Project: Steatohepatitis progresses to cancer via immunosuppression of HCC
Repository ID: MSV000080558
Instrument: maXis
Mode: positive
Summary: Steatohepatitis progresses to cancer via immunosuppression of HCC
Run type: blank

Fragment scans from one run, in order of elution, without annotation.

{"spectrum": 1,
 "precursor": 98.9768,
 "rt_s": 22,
 "peaks": [[98.9770, 100], [74.9548, 8]]}

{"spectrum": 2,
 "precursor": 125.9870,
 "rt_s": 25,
 "peaks": [[84.9608, 100], [102.9777, 15], [124.0309, 10], [110.9664, 9]]}

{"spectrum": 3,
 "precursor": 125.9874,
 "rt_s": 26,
 "peaks": [[84.9618, 100], [102.9727, 17], [85.0292, 9], [88.9064, 7]]}

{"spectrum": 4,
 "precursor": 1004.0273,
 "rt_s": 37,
 "peaks": [[943.9937, 100], [945.0080, 18], [921.9998, 15], [944.9743, 11], [650.5482, 9], [985.0244, 8], [662.8956, 7], [295.9325, 7], [377.2577, 6], [500.8694, 6], [593.9464, 6], [647.0235, 6], [695.3878, 6], [708.4553, 6], [748.7231, 6], [83.0600, 6], [708.0386, 6], [580.9133, 5], [675.6846, 5], [754.8016, 5], [790.6387, 5], [825.8995, 5], [943.8710, 5], [530.8840, 4], [830.1304, 4], [836.3000, 4], [899.0681, 4], [946.0168, 4]]}

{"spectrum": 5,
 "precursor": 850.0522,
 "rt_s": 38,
 "peaks": [[808.0010, 100], [850.0525, 53], [809.0204, 23], [655.9878, 8], [671.0120, 7], [213.9184, 7], [339.9451, 7], [758.7719, 7], [134.9998, 6], [175.9891, 6], [320.8392, 6], [387.0999, 6], [402.9126, 6], [461.2787, 6], [667.8716, 6], [321.9793, 6], [236.9606, 5], [695.9761, 5], [724.3279, 5], [768.8708, 5], [391.9349, 5], [670.0702, 5], [670.7903, 5], [846.9216, 5], [699.8659, 5], [228.9107, 5], [338.2833, 5], [350.9795, 5]]}

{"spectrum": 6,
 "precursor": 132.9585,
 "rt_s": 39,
 "peaks": [[86.0976, 100], [132.9585, 94], [131.0039, 36], [87.1063, 29], [113.9967, 21], [121.9674, 15]]}

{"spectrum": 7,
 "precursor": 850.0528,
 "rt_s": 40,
 "peaks": [[807.9905, 100], [850.0510, 58], [808.9998, 22], [319.9442, 18], [676.0002, 16], [682.2793, 11], [808.4236, 11], [587.8787, 11], [635.9290, 10], [297.0883, 10], [610.8320, 10], [807.4424, 10], [411.9303, 9], [630.8707, 9], [810.0149, 9], [420.9345, 8], [564.9649, 8], [579.9049, 8], [693.9846, 8], [802.2484, 8], [170.9922, 8], [543.7482, 8], [693.7747, 8], [807.4878, 8], [115.0403, 7], [243.9386, 7], [521.1251, 7], [739.9830, 7]]}

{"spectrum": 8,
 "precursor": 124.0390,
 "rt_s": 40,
 "peaks": [[124.0400, 100], [78.0360, 8]]}

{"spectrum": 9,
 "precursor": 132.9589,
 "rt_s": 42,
 "peaks": [[86.0986, 100], [132.9593, 34], [115.0766, 12], [114.9522, 11]]}

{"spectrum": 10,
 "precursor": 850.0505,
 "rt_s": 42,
 "peaks": [[808.0014, 100], [850.0455, 26], [808.9945, 11], [675.9849, 11], [235.9501, 9], [708.0769, 9], [236.9596, 9], [502.8930, 9], [563.9714, 8], [658.0506, 6], [328.9510, 6], [638.9659, 6], [183.9561, 6], [549.8832, 5], [440.7406, 5], [471.8076, 5], [479.7174, 5], [561.7752, 5], [664.7740, 5], [848.0284, 5], [562.8416, 5], [616.3492, 5], [807.8800, 5], [560.7330, 5], [699.6963, 5], [753.2452, 5], [676.9100, 4], [808.6105, 4]]}

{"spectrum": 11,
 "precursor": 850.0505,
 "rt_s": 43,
 "peaks": [[808.0045, 100], [850.0570, 34], [809.0035, 29], [675.9845, 11], [390.0086, 10], [789.5870, 10], [613.5580, 9], [588.8109, 9], [685.1183, 9], [704.7202, 8], [753.7928, 8], [451.9495, 8], [336.9765, 8], [308.9563, 7], [431.9544, 7], [725.3810, 7], [175.9860, 7], [676.9749, 7], [512.7909, 6], [810.0225, 6], [335.9384, 6], [809.2062, 6], [337.1767, 5], [327.2243, 5], [267.9630, 5], [544.9437, 5], [725.9752, 5], [244.2169, 4]]}

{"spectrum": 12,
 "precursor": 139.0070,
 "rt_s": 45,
 "peaks": [[139.0045, 100], [98.9776, 74], [116.9859, 51], [120.9949, 36], [79.9833, 16], [137.0081, 13], [134.9985, 11], [126.9662, 10]]}

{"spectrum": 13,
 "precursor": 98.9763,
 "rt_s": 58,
 "peaks": [[98.9765, 100], [98.0706, 8]]}

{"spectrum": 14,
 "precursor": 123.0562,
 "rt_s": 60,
 "peaks": [[123.0556, 100], [122.1015, 9], [122.9324, 5]]}

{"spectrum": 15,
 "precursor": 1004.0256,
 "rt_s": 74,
 "peaks": [[943.9916, 100], [944.9714, 45], [960.5889, 13], [825.6540, 12], [943.9049, 12], [922.0070, 12], [945.0465, 11], [944.0891, 10], [792.3777, 10], [465.1577, 9], [605.0389, 9], [650.4742, 9], [702.7180, 9], [728.3139, 8], [886.2403, 8], [894.5963, 8], [391.9316, 8], [699.2544, 8], [647.2751, 7], [818.6228, 7], [921.9619, 7], [945.9722, 7], [84.0810, 7], [646.9967, 7], [585.0887, 6], [609.0192, 6], [663.6736, 6], [798.7484, 6]]}

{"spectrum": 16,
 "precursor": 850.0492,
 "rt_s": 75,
 "peaks": [[807.9984, 100], [850.0480, 32], [675.9736, 19], [809.0104, 16], [625.7763, 12], [563.9631, 11], [543.9596, 11], [476.8033, 10], [633.6012, 9], [810.0090, 9], [246.7443, 8], [439.9931, 8], [185.0399, 8], [299.9305, 8], [636.9947, 8], [248.9138, 7], [541.9727, 7], [233.9973, 7], [245.9315, 7], [311.9506, 7], [491.1495, 7], [562.7892, 7], [655.9795, 7], [547.2640, 6], [648.8442, 6], [768.1473, 6], [694.0279, 6], [489.8564, 6]]}

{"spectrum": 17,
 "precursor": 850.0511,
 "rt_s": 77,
 "peaks": [[807.9998, 100], [850.0495, 55], [809.0082, 26], [514.9297, 19], [676.9943, 19], [817.0481, 18], [232.0228, 17], [373.9481, 17], [563.9874, 15], [563.9621, 14], [688.8567, 14], [649.5021, 13], [250.8885, 12], [469.9124, 12], [560.7911, 11], [808.8622, 11], [362.3407, 11], [557.8663, 11], [662.6910, 11], [129.0552, 10], [243.9407, 10], [324.9358, 10], [529.8616, 10], [675.9843, 10], [355.2744, 10], [407.7694, 10], [440.9068, 9], [518.5818, 9]]}

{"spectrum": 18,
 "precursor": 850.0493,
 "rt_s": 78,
 "peaks": [[807.9943, 100], [850.0563, 28], [809.0062, 20], [675.9728, 13], [376.9029, 12], [245.9308, 10], [386.0048, 8], [807.8880, 8], [334.9765, 7], [115.0367, 7], [157.1018, 6], [360.0458, 6], [586.7546, 6], [391.9340, 6], [594.3498, 6], [771.4443, 6], [277.9522, 6], [451.9599, 6], [503.9411, 6], [509.3014, 6], [246.9221, 5], [591.1310, 5], [696.9872, 5], [655.4231, 4], [697.6659, 4], [751.8069, 4], [762.9678, 4], [810.0074, 4]]}

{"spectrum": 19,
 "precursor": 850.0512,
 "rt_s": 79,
 "peaks": [[808.0001, 100], [850.0479, 51], [808.9907, 37], [675.9921, 16], [609.7646, 13], [540.8856, 10], [705.1942, 10], [696.7061, 10], [584.9647, 9], [747.8661, 9], [563.9553, 9], [809.8551, 8], [223.9378, 8], [743.0156, 7], [355.0666, 7], [561.2878, 7], [431.9405, 6], [543.9584, 6], [677.8242, 6], [714.5294, 6], [809.3856, 6], [282.9063, 6], [347.2127, 6], [391.9391, 6], [514.0652, 6], [721.5558, 6], [759.3903, 6], [677.0004, 5]]}

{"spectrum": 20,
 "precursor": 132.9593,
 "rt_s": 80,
 "peaks": [[86.0981, 100], [132.9582, 56], [122.0216, 18], [116.9883, 11], [88.0150, 10], [113.9440, 7]]}

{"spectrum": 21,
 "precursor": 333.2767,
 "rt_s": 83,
 "peaks": [[331.2589, 100], [197.1025, 18], [237.1850, 18], [269.2289, 16], [317.2137, 16], [252.8867, 15], [202.0365, 14], [253.8399, 14], [149.0552, 12], [314.2133, 12], [203.1451, 11], [171.0356, 10], [303.1851, 10], [132.0903, 9], [255.9126, 9], [314.0755, 9], [221.1372, 9], [227.0289, 9], [287.2365, 9], [313.2604, 9], [187.0003, 9], [235.9904, 9], [328.9283, 9], [331.1312, 8], [331.2062, 8], [292.9051, 5], [316.9142, 5]]}

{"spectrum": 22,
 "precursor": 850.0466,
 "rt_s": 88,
 "peaks": [[807.9968, 100], [850.0563, 29], [675.9855, 24], [808.9888, 16], [708.4351, 9], [203.8848, 8], [771.9324, 8], [194.9684, 7], [546.4696, 7], [547.7850, 7], [668.4974, 7], [650.6705, 6], [807.9316, 6], [245.9337, 6], [440.8297, 6], [161.0345, 6], [185.9487, 6], [235.9765, 6], [727.7899, 6], [588.6721, 6], [792.7574, 6], [212.9189, 5], [545.7180, 5], [696.7260, 5], [481.0011, 5], [563.9107, 5], [673.9389, 5], [227.9265, 5]]}

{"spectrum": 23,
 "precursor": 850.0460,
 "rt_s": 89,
 "peaks": [[808.0042, 100], [850.0540, 43], [809.0017, 10], [563.9670, 9], [492.5278, 9], [431.2696, 9], [214.0437, 8], [497.4251, 8], [490.9646, 7], [227.9275, 7], [624.0234, 7], [610.4292, 6], [762.0750, 6], [641.7825, 6], [564.7098, 6], [336.1670, 6], [557.3188, 6], [616.3122, 6], [683.4994, 6], [538.9550, 6], [808.8292, 6], [199.9641, 5], [517.7654, 5], [532.7748, 5], [595.8331, 5], [676.0144, 5], [483.3112, 5], [516.8308, 5]]}

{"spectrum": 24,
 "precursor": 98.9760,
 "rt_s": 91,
 "peaks": [[98.9777, 100], [96.5331, 7], [84.9505, 6]]}

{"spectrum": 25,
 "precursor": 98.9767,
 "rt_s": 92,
 "peaks": [[98.9757, 100], [87.0027, 13], [97.0096, 10], [90.9453, 7]]}

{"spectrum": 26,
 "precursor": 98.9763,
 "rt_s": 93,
 "peaks": [[98.9778, 100], [87.0062, 40], [96.0093, 13], [88.0048, 11], [97.0101, 8]]}

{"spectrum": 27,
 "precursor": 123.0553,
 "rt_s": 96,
 "peaks": [[123.0570, 100], [121.0191, 5]]}

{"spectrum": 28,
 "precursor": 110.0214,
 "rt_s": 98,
 "peaks": [[87.0046, 100], [99.0117, 46], [96.0114, 43], [98.9959, 27], [88.0055, 22], [95.0122, 21], [78.0020, 13], [108.1495, 12], [99.9466, 9]]}

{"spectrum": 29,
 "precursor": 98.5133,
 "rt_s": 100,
 "peaks": [[87.0040, 100], [96.0098, 90], [77.0065, 65]]}

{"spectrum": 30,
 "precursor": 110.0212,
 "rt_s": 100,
 "peaks": [[96.0113, 100], [87.0059, 40], [99.9499, 24], [99.0137, 17], [86.9788, 15], [75.0129, 12], [98.9800, 8]]}

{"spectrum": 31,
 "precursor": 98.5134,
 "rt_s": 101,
 "peaks": [[87.0053, 100], [96.0072, 26], [86.0104, 18], [96.0512, 16], [77.9988, 14], [92.8618, 5], [96.1227, 5]]}

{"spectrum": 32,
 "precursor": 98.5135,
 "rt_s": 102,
 "peaks": [[96.0109, 100], [87.0062, 77], [88.0237, 16], [82.9984, 14]]}

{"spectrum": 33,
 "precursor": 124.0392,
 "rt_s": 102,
 "peaks": [[124.0409, 100], [112.0130, 11], [84.9624, 9], [104.0312, 9], [95.0102, 8], [95.9889, 8], [99.9478, 8], [113.9605, 7], [100.9984, 7], [102.9657, 6]]}

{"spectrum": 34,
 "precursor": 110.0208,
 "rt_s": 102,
 "peaks": [[87.0052, 100], [96.0106, 29], [78.0019, 24], [99.9979, 23], [108.0203, 23], [86.0086, 21], [95.0134, 19], [99.9479, 19], [101.9540, 16], [88.9467, 13], [90.9023, 9]]}

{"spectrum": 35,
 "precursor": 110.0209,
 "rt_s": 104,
 "peaks": [[87.0043, 100], [96.0110, 98], [98.0188, 84], [99.0126, 61], [105.0145, 59], [99.9482, 49], [110.0207, 46], [108.0186, 29], [91.8984, 28], [98.9762, 28], [96.0507, 23]]}

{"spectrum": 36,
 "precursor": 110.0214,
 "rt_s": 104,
 "peaks": [[87.0042, 100], [99.0145, 50], [98.0213, 36], [88.0074, 27], [97.0098, 23], [96.0116, 18], [90.9476, 15], [100.9455, 12], [98.1343, 11], [98.9214, 11]]}

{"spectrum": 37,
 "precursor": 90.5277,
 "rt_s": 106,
 "peaks": [[87.0059, 100], [87.5076, 9], [85.5201, 8], [78.0015, 7]]}

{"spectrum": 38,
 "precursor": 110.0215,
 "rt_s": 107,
 "peaks": [[96.0105, 100], [87.0059, 89], [99.0145, 48], [87.0369, 33], [100.0174, 25], [86.0052, 16]]}

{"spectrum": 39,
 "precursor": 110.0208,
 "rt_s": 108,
 "peaks": [[87.0063, 100], [96.0113, 83], [99.0139, 50], [98.0176, 32], [106.9967, 26], [100.0144, 25], [88.0789, 14], [93.0210, 14]]}

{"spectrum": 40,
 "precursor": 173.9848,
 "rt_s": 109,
 "peaks": [[173.9848, 100], [150.0160, 48], [132.9619, 37], [150.9697, 30], [142.9550, 27], [156.9677, 25], [149.9633, 22], [132.0033, 18], [146.9985, 14], [130.0661, 11], [131.9276, 10], [151.9397, 10], [139.0228, 10], [129.9742, 9], [112.9926, 9], [139.0741, 9], [114.9935, 9], [146.0076, 8], [86.9574, 8], [156.1534, 8], [168.0112, 8], [167.9681, 7], [168.9854, 7], [118.9095, 7], [138.0128, 7], [169.0244, 7], [155.9671, 6], [101.9869, 6]]}

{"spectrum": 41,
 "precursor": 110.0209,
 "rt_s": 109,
 "peaks": [[87.0056, 100], [96.0094, 46], [99.0140, 27], [98.9794, 19], [86.0039, 17], [77.9999, 17], [98.0171, 13], [89.0104, 10], [95.0123, 5]]}

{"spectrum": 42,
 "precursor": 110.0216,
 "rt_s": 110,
 "peaks": [[87.0056, 100], [96.0102, 47], [99.0107, 43], [99.9493, 26], [86.0006, 25], [98.0193, 17], [98.9748, 14]]}

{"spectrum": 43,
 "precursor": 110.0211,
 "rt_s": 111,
 "peaks": [[87.0051, 100], [96.0118, 23], [98.0143, 11], [99.0089, 11], [98.9776, 9], [99.9494, 8], [100.9440, 8]]}

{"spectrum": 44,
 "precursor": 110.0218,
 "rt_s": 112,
 "peaks": [[87.0058, 100], [96.0116, 56], [99.0146, 40], [98.0155, 16], [98.9754, 14], [97.0069, 13], [88.0028, 12], [82.9991, 12], [77.9991, 10], [79.0194, 9], [99.9485, 5], [83.0545, 4]]}

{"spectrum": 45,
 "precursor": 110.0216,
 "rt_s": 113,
 "peaks": [[87.0059, 100], [99.0144, 47], [96.0104, 34], [77.0034, 12], [107.0192, 11], [85.9965, 9], [86.0076, 9], [98.0147, 8], [78.0012, 7], [99.9467, 4]]}

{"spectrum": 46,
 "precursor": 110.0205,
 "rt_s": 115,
 "peaks": [[87.0053, 100], [99.0139, 25], [96.0113, 17], [86.0085, 8], [99.9505, 6]]}

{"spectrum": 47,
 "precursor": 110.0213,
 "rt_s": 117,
 "peaks": [[87.0058, 100], [96.0114, 42], [99.0128, 37], [90.0114, 19], [78.0004, 16], [86.0073, 15], [100.9474, 12], [95.9944, 12]]}

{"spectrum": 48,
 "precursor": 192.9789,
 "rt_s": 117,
 "peaks": [[135.0490, 100], [148.9898, 69], [164.9879, 59], [99.0409, 52], [169.9818, 47], [171.9925, 44], [151.9669, 37], [116.9885, 36], [146.9805, 35], [186.0226, 35], [84.9611, 33], [123.0073, 33], [120.9592, 32], [170.9421, 32], [168.9472, 28], [127.9343, 27], [150.9347, 27]]}

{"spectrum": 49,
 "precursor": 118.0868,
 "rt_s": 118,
 "peaks": [[118.0877, 100], [98.9754, 14], [109.0651, 8], [109.9608, 6], [94.9461, 6], [111.0274, 5]]}

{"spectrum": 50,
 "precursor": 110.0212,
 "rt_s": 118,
 "peaks": [[87.0053, 100], [96.0092, 50], [86.0107, 27], [99.0153, 22], [99.9472, 16], [77.0024, 14], [108.0187, 12], [98.0168, 11], [95.0142, 10], [105.0158, 10], [97.9938, 7], [77.9984, 5]]}

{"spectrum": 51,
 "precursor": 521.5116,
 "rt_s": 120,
 "peaks": [[498.4904, 100], [507.5042, 33], [498.9915, 27], [442.5102, 25], [451.4889, 20], [442.4799, 19], [398.4275, 16], [406.9915, 16], [403.4210, 16], [231.9952, 15], [375.3055, 15], [286.7567, 14], [454.7695, 14], [425.0733, 13], [453.9235, 13], [477.4748, 13], [498.1863, 12], [379.2971, 12], [149.0152, 11], [304.8725, 11], [431.9136, 11], [480.9884, 11], [508.0118, 11], [335.1571, 10], [340.8293, 10], [424.0328, 10], [167.0537, 10], [479.2582, 10]]}
